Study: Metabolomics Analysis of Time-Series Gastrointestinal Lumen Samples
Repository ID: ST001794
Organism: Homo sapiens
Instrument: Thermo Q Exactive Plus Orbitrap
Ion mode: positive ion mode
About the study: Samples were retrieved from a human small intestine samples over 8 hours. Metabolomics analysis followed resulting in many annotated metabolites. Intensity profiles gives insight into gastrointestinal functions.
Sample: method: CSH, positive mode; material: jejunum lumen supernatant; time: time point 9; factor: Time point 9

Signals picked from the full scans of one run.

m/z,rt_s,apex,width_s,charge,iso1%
142.0043,568,4.1e5,6,-,-
422.3282,568,1.2e5,4,-,-
196.1599,568,1.7e5,21,-,-
532.8602,569,1.0e5,10,-,-
214.0647,570,1.2e5,3,-,-
534.4539,571,1.3e5,6,-,-
950.8013,571,6.4e5,4,1,71
964.8165,571,3.9e5,4,1,68
907.7333,571,3.4e5,5,-,-
888.6867,571,2.0e5,4,-,-
490.8716,571,1.3e5,4,-,-
922.7542,571,1.2e5,2,-,-
921.7481,571,1.2e5,3,-,-
750.5610,571,1.2e5,5,-,-
548.4695,571,1.1e5,7,-,-
863.6955,572,4.7e5,4,-,-
410.8579,572,1.6e5,17,-,-
583.5448,572,1.5e5,4,-,-
902.6553,572,3.0e5,5,-,-
214.0294,572,3.0e5,3,-,-
214.1165,572,1.8e5,10,-,-
524.8462,572,1.1e5,3,-,-
385.3806,572,1.8e5,12,-,-
744.8549,573,1.3e5,8,-,-
887.6842,573,6.9e5,5,-,-
901.6513,573,4.8e5,4,-,-
864.6988,573,2.7e5,5,1,35
841.8048,573,2.0e5,4,1,65
278.8944,573,1.8e5,6,-,-
936.7837,573,1.3e5,4,-,-
799.7588,574,2.6e5,5,1,58
214.9580,574,2.0e5,6,-,-
213.2283,574,1.9e5,6,-,-
855.8215,574,1.6e5,4,1,66
903.6551,574,1.1e5,1,-,-
214.0679,574,1.9e5,14,-,-
214.1199,574,1.4e5,4,-,-
416.3752,574,1.0e5,5,-,-
198.1784,575,2.0e5,1,-,-
1166.9617,575,1.1e5,3,-,-
214.0578,575,1.0e5,6,-,-
792.6566,575,3.4e5,5,1,60
341.3180,575,1.7e5,14,-,-
302.1418,575,1.4e5,5,-,-
243.9426,575,1.3e5,6,-,-
196.1207,577,1.0e5,20,-,-
159.0273,578,1.7e5,41,-,-
209.2021,578,1.8e5,11,-,-
761.6448,578,1.7e5,4,1,30
711.6076,578,1.0e5,5,1,36
196.2204,579,1.1e5,31,-,-
180.1027,579,1.3e5,6,-,-
197.1682,580,1.1e5,12,-,-
561.5600,581,1.4e5,5,-,-
214.0306,581,5.7e5,6,-,-
304.2624,581,1.6e5,22,-,-
469.3309,581,1.5e5,5,-,-
196.1194,581,1.1e5,21,-,-
198.1776,582,3.0e5,29,-,-
196.1623,582,1.6e5,11,-,-
140.9976,582,1.1e5,8,-,-
398.8992,582,1.2e5,4,-,-
239.1497,582,1.0e5,4,-,-
196.1807,583,1.6e5,4,-,-
159.0271,583,1.2e5,2,-,-
786.8423,583,1.2e5,5,-,-
447.9057,583,1.2e5,5,-,-
195.1866,583,1.6e5,9,-,-
278.8945,583,1.1e5,9,-,-
214.1501,584,5.9e5,4,1,7
140.9978,584,1.1e5,5,-,-
214.1096,584,3.1e5,17,-,-
210.0592,584,1.4e5,5,-,-
214.1128,585,3.4e5,3,-,-
214.0375,585,2.6e5,3,-,-
214.0646,585,2.4e5,4,-,-
215.1058,585,1.2e5,3,-,-
657.5095,586,1.2e5,3,-,-
214.1169,587,1.6e5,4,-,-
1203.3412,587,1.5e5,2,1,81
196.1599,587,1.5e5,11,-,-
682.8085,588,1.1e5,8,-,-
256.0475,588,1.0e5,8,-,-
125.1079,589,6.4e5,106,-,-
743.6336,589,1.0e5,5,-,-
198.1966,590,1.4e5,2,-,-
431.2398,590,1.0e5,3,-,-
160.0151,591,1.3e5,4,-,-
626.3511,591,1.2e5,15,-,-
140.9979,592,1.1e5,9,-,-
161.0075,592,1.3e5,4,-,-
466.8870,593,1.7e5,14,-,-
215.1058,593,1.4e5,7,-,-
624.8513,593,1.2e5,2,-,-
803.5469,593,6.7e5,13,1,49
320.2574,593,6.5e5,242,1,20
415.2742,593,4.0e5,251,-,-
352.2473,593,1.6e5,10,-,-
750.5605,593,1.1e5,2,-,-
196.1820,595,1.5e5,3,-,-
214.0680,596,2.9e5,14,-,-
214.0566,596,1.3e5,7,-,-
602.8625,596,1.2e5,4,-,-
196.1623,597,1.3e5,10,-,-
805.5528,597,1.2e5,2,-,-
291.2442,597,1.3e5,7,-,-
283.2836,598,1.0e5,10,-,-
217.1056,599,3.0e5,88,-,-
196.1809,599,1.6e5,8,-,-
302.1415,599,1.1e5,3,-,-
138.1283,600,1.8e5,36,-,-
181.1705,600,1.2e5,2,-,-
178.1346,601,1.3e5,4,-,-
214.0356,602,6.7e5,3,-,-
173.0792,602,2.3e5,58,-,-
196.1599,602,1.7e5,10,-,-
744.8541,602,1.4e5,6,-,-
158.0198,602,1.3e5,3,-,-
130.1539,602,1.1e5,4,-,-
546.8333,602,1.4e5,3,-,-
196.2199,602,1.2e5,22,-,-
214.1451,603,6.7e5,9,-,-
140.9977,603,1.3e5,5,-,-
714.6262,604,2.3e5,4,-,-
687.6075,604,2.3e5,5,-,-
214.1129,604,2.0e5,4,-,-
214.0543,604,1.1e5,2,-,-
729.5967,605,1.5e5,5,-,-
196.1803,605,1.5e5,4,-,-
713.6232,605,3.4e5,7,-,-
708.6678,606,1.8e5,8,-,-
198.1968,606,1.4e5,4,-,-
688.6110,606,1.1e5,5,-,-
196.1808,606,1.7e5,7,-,-
132.1388,606,1.0e5,9,-,-
214.0645,607,1.7e5,14,-,-
709.6706,607,1.1e5,5,-,-
178.1234,607,1.1e5,5,-,-
258.1508,607,2.3e5,45,-,-
214.0299,608,4.7e5,4,-,-
142.0044,608,4.5e5,45,-,-
198.1786,609,1.8e5,3,-,-
214.1163,609,1.3e5,4,-,-
214.0362,609,5.9e5,5,-,-
431.9188,609,1.2e5,7,-,-
239.1496,610,1.0e5,10,-,-
187.1270,610,1.1e5,5,-,-
342.8701,611,1.1e5,3,-,-
196.1622,611,1.4e5,5,-,-
760.8266,611,1.2e5,5,-,-
156.1390,611,1.0e5,7,-,-
214.1449,613,5.2e5,12,-,-
218.1523,613,1.2e5,3,-,-
422.3281,614,1.5e5,6,-,-
170.1182,614,1.0e5,6,-,-
278.2491,615,1.0e5,8,-,-
150.0273,615,2.2e5,96,-,-
462.8752,615,1.2e5,3,-,-
196.1805,616,1.5e5,9,-,-
302.1418,616,1.7e5,5,-,-
140.9978,616,1.2e5,28,-,-
903.7451,617,2.9e5,4,1,48
695.5762,617,1.5e5,4,-,-
198.1968,617,1.4e5,5,-,-
142.0044,617,4.3e5,15,-,-
898.7896,617,1.4e5,3,-,-
158.0643,617,1.0e5,6,-,-
196.2219,617,1.0e5,13,-,-
321.2609,618,1.5e5,5,-,-
214.0305,618,6.1e5,5,-,-
350.2555,618,1.5e5,12,-,-
214.0646,618,1.2e5,2,-,-
284.9114,619,1.4e5,9,-,-
339.3464,619,1.5e5,2,-,-
399.3963,619,1.4e5,2,-,-
199.1815,620,1.1e5,7,-,-
196.1807,620,1.7e5,4,-,-
626.3509,620,1.3e5,4,-,-
125.1078,620,5.8e5,2,-,-
214.9582,620,1.7e5,7,-,-
546.8331,620,1.3e5,3,-,-
854.8315,620,1.0e5,4,-,-
214.0561,620,1.0e5,13,-,-
197.1682,621,1.1e5,36,-,-
214.1131,621,2.1e5,7,-,-
469.3307,621,1.8e5,6,-,-
334.2366,622,1.8e5,20,-,-
378.2994,622,1.2e5,6,-,-
214.1163,624,1.6e5,9,-,-
414.8698,624,1.3e5,2,-,-
805.5530,624,1.2e5,4,-,-
304.2624,625,1.9e5,18,-,-
196.1597,625,1.6e5,11,-,-
181.1706,625,1.2e5,2,-,-
178.1346,625,1.5e5,9,-,-
158.0200,625,1.4e5,7,-,-
214.0309,626,7.0e5,6,-,-
214.0645,626,1.3e5,7,-,-
159.0273,627,1.4e5,45,-,-
220.1684,627,1.1e5,5,-,-
196.1620,627,1.4e5,6,-,-
196.2194,627,1.0e5,5,-,-
394.2942,627,1.0e5,6,-,-
343.3334,628,2.0e5,52,-,-
727.5817,628,1.9e5,5,-,-
217.0989,628,1.1e5,5,-,-
1101.8849,629,1.1e5,4,1,105
711.6083,630,5.3e5,7,-,-
214.1130,630,2.4e5,3,-,-
140.9979,630,1.2e5,8,-,-
177.0222,630,1.0e5,3,-,-
929.7606,631,1.5e5,3,-,-
198.1969,631,1.5e5,6,-,-
734.8258,631,1.4e5,4,-,-
712.6113,631,2.5e5,7,-,-
671.5766,632,4.8e5,5,1,49
214.0612,632,1.3e5,5,-,-
214.0576,633,1.4e5,5,-,-
214.1163,633,2.2e5,6,-,-
687.5502,633,2.1e5,5,-,-
702.8661,633,1.3e5,15,-,-
346.8824,634,1.0e5,3,-,-
142.9968,634,3.3e5,85,-,-
232.1151,635,1.1e5,60,-,-
257.1692,635,1.0e5,5,-,-
548.4695,635,1.2e5,4,-,-
409.3842,635,1.1e5,5,-,-
125.1078,635,6.0e5,19,-,-
842.7622,635,2.8e5,5,-,-
800.7167,635,2.3e5,4,1,73
793.6134,635,2.3e5,5,1,64
369.3520,635,1.4e5,3,-,-
215.1058,635,1.4e5,8,-,-
291.2441,636,1.6e5,2,-,-
142.1596,636,1.2e5,3,-,-
772.6848,636,5.3e5,5,1,60
227.2073,636,1.8e5,7,-,-
856.7780,636,1.6e5,3,-,-
874.7887,636,1.5e5,3,1,68
196.1597,636,1.4e5,7,-,-
159.0272,636,1.3e5,9,-,-
157.9907,636,1.0e5,2,-,-
879.7450,637,2.2e5,5,1,74
214.0630,637,1.5e5,6,-,-
900.8054,637,3.9e5,5,1,80
213.2322,637,1.2e5,4,-,-
921.7337,638,1.9e5,5,1,68
158.0199,638,1.5e5,9,-,-
928.8359,638,1.2e5,4,1,36
970.8837,638,1.1e5,4,1,48
214.0677,638,2.3e5,15,-,-
214.1062,640,5.9e5,88,-,-
142.0044,640,4.4e5,14,-,-
214.1210,640,1.4e5,3,-,-
160.0317,640,1.1e5,10,-,-
140.9979,640,1.2e5,9,-,-
214.1130,641,1.9e5,7,-,-
128.9540,642,1.2e5,4,-,-
140.1269,642,1.0e5,4,-,-
842.7635,642,2.4e5,4,-,-
198.1967,642,1.4e5,12,-,-
198.9575,642,1.1e5,5,-,-
369.3529,643,2.7e5,5,-,-
725.6233,643,2.4e5,5,1,57
160.0150,643,1.3e5,2,-,-
125.1078,644,5.4e5,4,-,-
772.6847,644,5.4e5,5,1,50
800.7167,644,2.6e5,5,1,58
793.6141,644,2.3e5,5,1,69
843.7659,644,1.6e5,4,-,-
352.2473,644,1.3e5,3,-,-
370.3561,644,1.2e5,4,-,-
548.8299,644,1.1e5,5,-,-
856.7784,644,1.9e5,4,-,-
779.6463,644,1.5e5,5,-,-
285.2912,644,1.1e5,8,-,-
214.1096,645,3.6e5,5,-,-
159.0273,645,1.2e5,7,-,-
200.1928,645,1.8e5,7,-,-
341.3178,646,1.5e5,7,-,-
220.0519,647,1.5e5,13,-,-
804.5497,647,1.5e5,9,-,-
159.0272,647,1.5e5,12,-,-
217.0988,647,1.0e5,7,-,-
125.1079,647,5.6e5,7,-,-
626.3515,647,1.1e5,8,-,-
234.1161,647,1.1e5,2,-,-
214.0646,648,1.7e5,5,-,-
187.0624,648,3.9e5,282,-,-
198.1776,648,3.0e5,38,-,-
196.1622,648,1.2e5,11,-,-
180.1603,648,1.2e5,3,-,-
139.1235,649,7.0e5,4,-,-
644.8497,649,1.2e5,3,-,-
360.3251,649,1.1e5,4,-,-
196.1808,650,1.7e5,6,-,-
214.0748,651,6.2e5,36,-,-
142.9968,651,3.2e5,16,-,-
469.3306,651,1.3e5,5,-,-
214.9532,651,1.1e5,7,-,-
241.2230,651,1.3e5,5,-,-
830.7320,651,1.2e5,3,-,-
381.2997,651,1.1e5,6,-,-
158.0198,652,1.2e5,3,-,-
132.1388,652,1.0e5,8,-,-
214.9572,652,1.9e5,5,-,-
213.2288,652,1.8e5,14,-,-
359.3283,652,1.3e5,4,-,-
214.1454,653,6.6e5,6,-,-
125.1078,653,6.1e5,18,-,-
829.7288,653,1.7e5,3,-,-
181.1705,653,1.6e5,4,-,-
215.1058,653,1.4e5,15,-,-
412.8551,653,1.1e5,3,-,-
304.2624,653,1.8e5,9,-,-
414.8696,653,1.1e5,10,-,-
140.9979,653,1.0e5,5,-,-
180.1602,654,1.3e5,6,-,-
602.8616,654,1.2e5,5,-,-
183.1946,654,1.0e5,4,-,-
699.6077,655,1.8e5,5,1,64
713.6234,655,2.7e5,7,-,-
140.9974,656,1.1e5,9,-,-
142.0044,657,4.2e5,21,-,-
196.1620,657,1.4e5,7,-,-
534.4537,657,1.9e5,6,-,-
214.0679,658,2.1e5,9,-,-
600.8480,658,1.1e5,3,-,-
214.1096,658,3.0e5,8,-,-
960.8975,658,1.6e5,4,1,84
548.8303,658,1.3e5,3,-,-
409.3845,658,4.9e5,6,1,28
159.0269,658,1.3e5,4,-,-
876.8054,659,5.4e5,5,1,51
881.7604,659,5.4e5,5,1,64
986.9158,659,5.1e5,4,1,71
973.9035,659,4.7e5,4,1,32
668.6368,659,3.7e5,4,1,50
931.8560,659,3.2e5,4,1,37
923.7501,659,3.1e5,5,-,-
696.6683,659,2.1e5,2,-,-
714.6263,659,1.7e5,9,-,-
210.0591,659,1.7e5,10,-,-
1338.2076,659,1.5e5,5,1,108
1364.2235,659,1.2e5,4,1,48
506.4224,659,1.2e5,5,-,-
451.3629,659,1.0e5,3,-,-
257.1692,660,1.1e5,5,-,-
972.9002,660,6.8e5,4,-,-
930.8529,660,4.2e5,4,-,-
1324.1948,660,3.0e5,4,1,115
676.8668,660,2.8e5,75,-,-
478.8455,660,2.0e5,7,-,-
924.7526,660,1.9e5,5,-,-
167.1550,660,1.8e5,35,-,-
490.8714,660,1.7e5,9,-,-
1298.1781,660,1.7e5,4,-,-
929.8309,660,1.0e5,3,-,-
689.5659,661,2.0e5,5,1,50
480.8427,661,1.1e5,5,-,-
415.2131,661,1.0e5,3,-,-
142.9967,662,3.0e5,5,-,-
530.8627,662,2.3e5,133,-,-
140.9979,662,1.2e5,11,-,-
1063.8701,662,1.1e5,4,-,-
214.0364,663,4.8e5,4,-,-
214.0713,663,3.9e5,9,-,-
159.0273,663,1.6e5,15,-,-
352.2474,663,1.4e5,5,-,-
237.0768,663,1.8e5,5,-,-
173.0792,663,1.5e5,6,-,-
600.8477,663,1.1e5,4,-,-
350.2317,664,1.0e5,5,-,-
198.1968,664,1.4e5,3,-,-
161.0076,664,1.0e5,3,-,-
196.2209,664,1.0e5,8,-,-
692.8375,665,2.1e5,25,-,-
252.0468,665,1.8e5,5,-,-
624.8515,665,1.2e5,3,-,-
310.2388,665,1.1e5,6,-,-
149.0604,665,1.1e5,3,-,-
164.1369,665,1.1e5,11,-,-
588.8216,665,1.2e5,3,-,-
214.0619,665,1.1e5,2,-,-
804.5498,666,1.8e5,5,-,-
227.2073,666,1.7e5,5,-,-
319.2451,666,1.2e5,5,-,-
223.2174,666,1.1e5,7,-,-
214.9578,667,1.7e5,5,-,-
213.2284,667,1.5e5,5,-,-
1265.0686,667,1.6e5,5,-,-
410.8577,668,1.8e5,6,-,-
868.8298,668,2.1e5,3,-,-
172.2067,669,3.1e5,219,-,-
873.7853,669,2.2e5,5,-,-
196.1808,669,1.8e5,22,-,-
214.1095,670,3.4e5,7,-,-
877.8013,670,2.3e5,5,-,-
925.8995,670,2.0e5,6,-,-
214.0645,670,1.6e5,4,-,-
